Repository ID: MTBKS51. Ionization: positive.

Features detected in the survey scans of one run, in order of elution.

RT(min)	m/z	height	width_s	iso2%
16.05	449.388	8.1e1	7	-
16.05	451.389	8.0e1	4	-
16.05	747.576	4.7e1	8	-
16.05	583.608	4.2e1	12	-
16.05	158.969	3.1e1	9	-
16.06	485.386	1.0e2	6	-
16.06	702.548	9.8e1	13	-
16.06	632.610	9.1e1	3	-
16.06	544.483	8.1e1	15	-
16.06	495.471	8.0e1	14	-
16.06	501.411	6.6e1	17	-
16.06	450.407	6.6e1	5	-
16.06	476.418	6.5e1	13	-
16.06	635.641	5.5e1	7	-
16.06	514.535	5.5e1	3	-
16.06	582.480	4.5e1	4	-
16.06	458.369	3.6e1	3	-
16.06	680.712	3.0e1	5	-
16.07	591.574	8.5e1	4	-
16.07	533.490	8.1e1	4	-
16.07	437.378	8.1e1	11	-
16.07	422.378	7.9e1	4	-
16.07	555.458	5.8e1	5	-
16.07	460.379	5.8e1	11	-
16.07	291.258	5.3e1	12	-
16.07	448.380	5.2e1	5	-
16.07	363.267	4.9e1	6	-
16.07	371.278	4.9e1	5	-
16.07	402.294	4.2e1	23	-
16.08	568.587	1.1e2	19	-
16.08	455.395	1.0e2	7	-
16.08	480.448	9.7e1	11	-
16.08	622.633	9.3e1	18	-
16.08	681.457	8.6e1	6	-
16.08	519.463	8.1e1	5	-
16.08	561.518	7.7e1	15	-
16.08	617.485	6.5e1	7	-
16.08	619.595	6.4e1	12	-
16.08	484.498	6.3e1	29	-
16.08	462.402	6.2e1	9	-
16.08	243.885	6.2e1	5	-
16.08	368.310	5.6e1	5	-
16.08	565.548	9.3e1	6	-
16.08	443.351	8.7e1	5	-
16.08	557.464	8.5e1	8	-
16.08	626.568	6.8e1	7	-
16.08	341.932	3.1e1	10	-
16.09	630.600	8.6e1	11	-
16.09	186.985	7.1e1	12	-
16.09	657.570	7.1e1	7	-
16.09	223.993	6.8e1	10	-
16.09	674.668	6.3e1	18	-
16.09	516.451	6.3e1	8	-
16.09	597.506	6.1e1	5	-
16.09	217.110	4.9e1	14	-
16.09	365.295	4.3e1	8	-
16.09	732.568	3.9e1	4	-
16.09	383.329	3.7e1	5	-
16.10	467.427	8.6e1	5	-
16.10	505.451	7.8e1	20	-
16.10	457.349	5.1e1	6	-
16.10	619.434	3.3e1	5	-
16.10	229.146	2.9e1	6	-
16.11	466.433	1.0e2	4	-
16.11	426.401	9.9e1	14	-
16.11	549.516	9.8e1	8	-
16.11	559.492	9.7e1	4	-
16.11	391.296	8.0e1	7	-
16.11	103.959	4.9e1	31	-
16.11	630.481	4.7e1	6	-
16.11	412.392	4.5e1	6	-
16.11	444.362	3.8e1	5	-
16.12	547.498	1.1e2	10	-
16.12	608.617	1.0e2	6	-
16.12	632.620	8.2e1	4	-
16.12	593.584	7.9e1	7	-
16.12	540.442	6.9e1	3	-
16.12	313.241	5.8e1	24	-
16.12	500.416	5.5e1	4	-
16.12	407.346	4.6e1	16	-
16.12	711.611	3.7e1	6	-
16.12	413.379	3.3e1	7	-
16.13	423.355	1.0e2	3	-
16.13	487.385	9.7e1	4	-
16.13	459.354	9.5e1	10	-
16.13	646.629	8.3e1	23	-
16.13	596.619	8.2e1	6	-
16.13	461.387	7.9e1	24	-
16.13	478.436	7.4e1	12	-
16.13	650.665	7.0e1	7	-
16.13	569.481	6.4e1	6	-
16.13	533.384	6.1e1	5	-
16.13	469.371	5.8e1	6	-
16.13	575.425	5.1e1	6	-
16.13	523.506	1.0e2	9	-
16.13	584.492	9.4e1	4	-
16.13	464.419	8.2e1	15	-
16.13	746.585	7.8e1	3	-
16.13	558.505	7.3e1	6	-
16.13	703.565	5.9e1	4	-
16.13	420.356	4.2e1	7	-
16.13	704.699	4.1e1	5	-
16.13	402.304	3.8e1	6	-
16.13	382.346	3.7e1	4	-
16.13	684.228	3.6e1	7	-
16.13	528.562	3.5e1	4	-
16.14	613.533	7.7e1	7	-
16.14	638.658	7.0e1	4	-
16.14	397.350	5.2e1	9	-
16.14	595.508	4.9e1	6	-
16.14	716.568	4.8e1	11	-
16.14	419.342	4.7e1	12	-
16.14	610.193	4.0e1	15	-
16.15	441.370	1.1e2	14	-
16.15	525.514	8.3e1	4	-
16.15	483.394	6.1e1	4	-
16.15	363.282	6.1e1	8	-
16.15	474.391	4.7e1	4	-
16.15	542.567	4.5e1	5	-
16.16	618.602	9.4e1	3	-
16.16	612.527	9.3e1	5	-
16.16	449.384	9.0e1	7	-
16.16	503.439	7.3e1	5	-
16.16	457.356	6.4e1	8	-
16.16	355.295	5.3e1	11	-
16.16	368.320	4.8e1	9	-
16.16	353.294	4.8e1	5	-
16.16	625.652	3.6e1	6	-
16.16	322.296	3.6e1	4	-
16.16	597.617	3.5e1	3	-
16.16	195.125	3.4e1	8	-
16.17	519.461	9.4e1	8	-
16.17	477.419	8.4e1	13	-
16.17	504.454	8.3e1	22	-
16.17	488.409	5.6e1	5	-
16.17	555.576	4.9e1	4	-
16.17	395.344	4.9e1	6	-
16.17	215.134	3.5e1	4	-
16.17	625.512	3.4e1	7	-
16.17	665.695	3.2e1	3	-
16.17	456.452	3.0e1	4	-
16.18	602.574	1.0e2	6	-
16.18	518.469	9.6e1	11	-
16.18	475.401	8.0e1	5	-
16.18	591.567	7.6e1	5	-
16.18	481.451	7.6e1	8	-
16.18	565.560	7.3e1	3	-
16.19	485.389	1.0e2	5	-
16.19	499.405	7.9e1	23	-
16.19	439.397	7.5e1	12	-
16.19	568.474	7.2e1	11	-
16.19	453.417	6.7e1	4	-
16.19	685.591	4.5e1	5	-
16.19	352.317	4.0e1	5	-
16.19	358.274	3.0e1	4	-
16.19	537.507	1.0e2	5	-
16.19	616.589	8.3e1	9	-
16.19	624.645	8.2e1	5	-
16.19	515.433	7.2e1	5	-
16.19	698.609	6.6e1	9	-
16.19	658.631	5.6e1	5	-
16.19	631.507	5.3e1	7	-
16.19	427.390	5.1e1	3	-
16.19	629.503	4.7e1	4	-
16.19	353.289	4.4e1	4	-
16.19	702.701	4.2e1	5	-
16.19	375.281	3.7e1	4	-
16.20	527.434	8.8e1	10	-
16.20	605.589	6.7e1	8	-
16.20	559.507	6.6e1	4	-
16.20	448.398	5.6e1	4	-
16.20	703.560	5.5e1	2	-
16.20	338.343	5.3e1	10	-
16.20	707.510	4.3e1	5	-
16.21	366.327	1.0e2	8	-
16.21	436.387	8.8e1	12	-
16.21	662.667	7.4e1	8	-
16.21	688.684	4.8e1	10	-
16.21	460.384	4.6e1	5	-
16.21	389.284	4.1e1	9	-
16.22	451.399	8.4e1	14	-
16.22	495.461	7.6e1	2	-
16.22	501.412	7.0e1	6	-
16.22	439.390	6.7e1	4	-
16.22	626.550	6.3e1	5	-
16.22	556.579	4.4e1	5	-
16.22	751.520	4.2e1	4	-
16.22	610.527	3.7e1	4	-
16.23	702.553	1.1e2	18	-
16.23	523.494	1.0e2	8	-
16.23	543.458	9.1e1	5	-
16.23	664.671	6.5e1	6	-
16.23	638.661	6.4e1	4	-
16.23	660.648	5.9e1	7	-
16.23	500.418	5.1e1	5	-
16.23	355.301	4.7e1	5	-
16.23	322.301	4.6e1	26	-
16.23	661.494	3.4e1	3	-
16.23	494.824	3.0e1	2	-
16.24	551.533	9.4e1	9	-
16.24	466.426	9.4e1	7	-
16.24	491.434	8.4e1	28	-
16.24	636.640	8.2e1	6	-
16.24	547.416	7.6e1	5	-
16.24	684.594	7.4e1	3	-
16.24	186.983	7.0e1	16	-
16.24	502.427	6.0e1	11	-
16.24	337.336	5.8e1	5	-
16.24	660.513	5.7e1	3	-
16.24	605.598	5.6e1	4	-
16.24	352.304	4.6e1	18	-
16.24	527.537	3.9e1	5	-
16.24	632.613	9.1e1	4	-
16.24	537.516	7.7e1	4	-
16.24	498.507	7.4e1	15	-
16.24	586.463	6.3e1	4	-
16.24	555.449	5.7e1	3	-
16.24	488.417	5.6e1	4	-
16.24	760.587	3.7e1	8	-
16.24	542.563	3.7e1	5	-
16.25	487.388	9.2e1	6	-
16.25	435.369	8.6e1	8	-
16.25	670.600	7.3e1	9	-
16.25	415.309	7.3e1	15	-
16.25	610.193	4.6e1	4	-
16.25	577.393	3.6e1	5	-
16.25	651.663	3.5e1	5	-
16.25	791.603	3.4e1	3	-
16.26	494.467	1.0e2	10	-
16.26	459.359	9.2e1	14	-
16.26	443.344	8.7e1	7	-
16.26	489.351	7.8e1	5	-
16.26	461.379	7.5e1	4	-
16.26	597.618	4.4e1	3	-
16.26	402.298	4.3e1	5	-
16.26	384.362	4.1e1	9	-
16.26	637.658	4.0e1	5	-
16.26	456.362	3.4e1	3	-
16.27	452.406	1.1e2	16	-
16.27	557.471	9.0e1	5	-
16.27	399.315	8.7e1	5	-
16.27	479.431	7.5e1	6	-
16.27	547.502	7.4e1	3	-
16.27	526.547	6.7e1	6	-
16.27	685.574	6.1e1	5	-
16.27	486.408	5.9e1	3	-
16.27	627.535	5.8e1	8	-
16.27	103.959	5.5e1	45	-
16.27	397.355	5.1e1	4	-
16.28	546.497	1.1e2	15	-
16.28	513.418	1.1e2	15	-
16.28	391.300	9.0e1	7	-
16.28	579.573	7.6e1	4	-
16.28	664.679	6.0e1	4	-
16.28	555.584	5.0e1	5	-
16.28	353.295	4.6e1	17	-
16.28	413.283	4.4e1	3	-
16.28	556.590	4.3e1	3	-
16.29	608.611	1.1e2	12	-
16.29	527.439	1.1e2	16	-
16.29	602.563	9.6e1	5	-
16.29	565.554	8.9e1	7	-
16.29	503.428	8.1e1	8	-
16.29	553.553	8.0e1	12	-
16.29	371.105	5.3e1	4	-
16.29	140.997	5.3e1	6	-
16.29	431.341	3.5e1	5	-
16.29	470.371	3.3e1	7	-
16.29	341.937	3.0e1	5	-
16.30	380.332	1.0e2	22	-
16.30	642.220	8.7e1	4	-
16.30	397.349	6.4e1	4	-
16.30	643.221	5.8e1	3	-
16.30	699.599	5.6e1	5	-
16.30	631.613	4.3e1	5	-
16.30	389.291	3.7e1	4	-
16.30	633.164	3.6e1	3	-
16.30	612.531	9.8e1	3	-
16.30	477.412	9.5e1	6	-
16.30	492.451	8.2e1	12	-
16.30	408.366	7.8e1	21	-
16.30	425.375	7.8e1	6	-
16.30	619.442	5.0e1	5	-
16.30	385.289	4.0e1	6	-
16.31	518.470	8.1e1	5	-
16.31	453.408	7.8e1	5	-
16.31	644.503	7.8e1	16	-
16.31	605.583	6.8e1	4	-
16.31	698.632	6.7e1	3	-
16.31	363.293	6.2e1	6	-
16.31	698.447	5.1e1	4	-
16.31	486.399	4.7e1	3	-
16.31	758.600	4.5e1	5	-
16.31	384.355	4.3e1	6	-
16.31	472.391	4.2e1	8	-
16.31	965.736	3.7e1	2	-
16.32	463.401	9.6e1	30	-
16.32	559.482	9.0e1	7	-
16.32	466.423	8.9e1	4	-
16.32	505.448	8.8e1	12	-
16.32	475.403	8.2e1	19	-
16.32	684.598	7.8e1	5	-
16.32	439.396	7.4e1	6	-
16.32	476.423	6.8e1	4	-
16.32	657.552	6.6e1	4	-
16.32	567.577	6.4e1	8	-
16.32	457.361	6.0e1	4	-
16.32	744.584	4.7e1	4	-
16.32	382.348	4.6e1	4	-
16.32	747.591	4.5e1	3	-
16.32	652.683	4.5e1	3	-
16.32	402.305	4.5e1	4	-
16.32	665.674	3.5e1	4	-
16.33	574.533	1.1e2	8	-
16.33	546.505	1.0e2	5	-
16.33	543.461	1.0e2	8	-
16.33	560.517	9.7e1	18	-
16.33	450.404	9.6e1	21	-
16.33	634.628	9.2e1	8	-
16.33	481.448	8.0e1	7	-
16.33	368.314	6.3e1	3	-
16.33	676.683	5.8e1	4	-
16.33	291.254	5.1e1	12	-
16.33	639.576	5.0e1	6	-
16.33	610.193	3.7e1	3	-
16.33	556.583	3.4e1	6	-
16.34	602.570	9.5e1	7	-
16.34	616.472	8.8e1	20	-
16.34	429.324	6.4e1	28	-
16.34	412.387	5.6e1	7	-
16.34	700.686	3.9e1	4	-
16.34	542.572	3.7e1	5	-
16.34	403.303	3.6e1	5	-
16.35	487.383	1.1e2	19	-
16.35	622.627	9.9e1	11	-
16.35	584.503	9.7e1	4	-
16.35	425.380	9.2e1	36	-
16.35	629.530	9.0e1	6	-
16.35	600.473	9.0e1	4	-
16.35	537.524	8.9e1	7	-
16.35	517.456	8.6e1	4	-
16.35	451.406	8.4e1	4	-
16.35	547.497	8.4e1	11	-
16.35	530.461	8.1e1	6	-
16.35	411.366	7.9e1	22	-
16.35	619.588	6.7e1	5	-
16.35	581.593	6.5e1	12	-
16.35	716.574	6.4e1	8	-
16.35	490.435	6.2e1	10	-
16.35	701.598	4.5e1	4	-
16.35	375.273	3.5e1	3	-
16.35	543.449	1.0e2	10	-
16.35	563.536	9.1e1	4	-
16.35	523.500	8.4e1	4	-
16.35	478.436	8.2e1	11	-
16.35	365.296	4.3e1	5	-
16.35	772.620	4.2e1	6	-
16.36	379.314	1.1e2	5	-
16.36	473.374	8.8e1	8	-
16.36	969.683	7.3e1	8	-
16.36	540.450	7.3e1	16	-
16.36	515.427	7.0e1	8	-
16.36	511.492	6.8e1	7	-
16.36	579.580	6.8e1	5	-
16.36	652.669	5.5e1	7	-
16.36	715.601	5.0e1	4	-
16.36	965.744	4.3e1	3	-
16.36	513.527	3.9e1	8	-
16.36	102.074	3.7e1	4	-
16.37	571.475	1.1e2	12	-
16.37	545.469	9.8e1	9	-
16.37	520.481	9.7e1	9	-
16.37	561.513	7.2e1	8	-
16.37	660.646	6.4e1	7	-
16.37	934.721	5.7e1	6	-
16.37	547.416	5.4e1	5	-
16.37	790.594	5.3e1	6	-
16.37	498.517	5.1e1	3	-
16.37	407.341	5.0e1	10	-
16.37	639.540	4.5e1	5	-
16.37	706.722	3.8e1	6	-
16.37	527.547	3.5e1	4	-
16.38	441.374	1.1e2	3	-
16.38	455.391	8.4e1	3	-
16.38	509.478	8.3e1	4	-
16.38	685.556	7.3e1	3	-
16.38	600.554	7.0e1	4	-
16.38	593.588	6.9e1	6	-
16.38	591.562	6.8e1	4	-
16.38	553.453	6.1e1	4	-
16.38	577.556	5.3e1	4	-
16.38	488.404	5.2e1	5	-
16.38	398.378	4.9e1	6	-
16.38	349.299	4.4e1	7	-
16.38	935.713	3.8e1	5	-
16.38	583.613	3.7e1	9	-
16.38	732.562	3.4e1	4	-
16.39	628.539	1.0e2	11	-
16.39	650.658	7.2e1	4	-
16.39	664.677	6.4e1	12	-
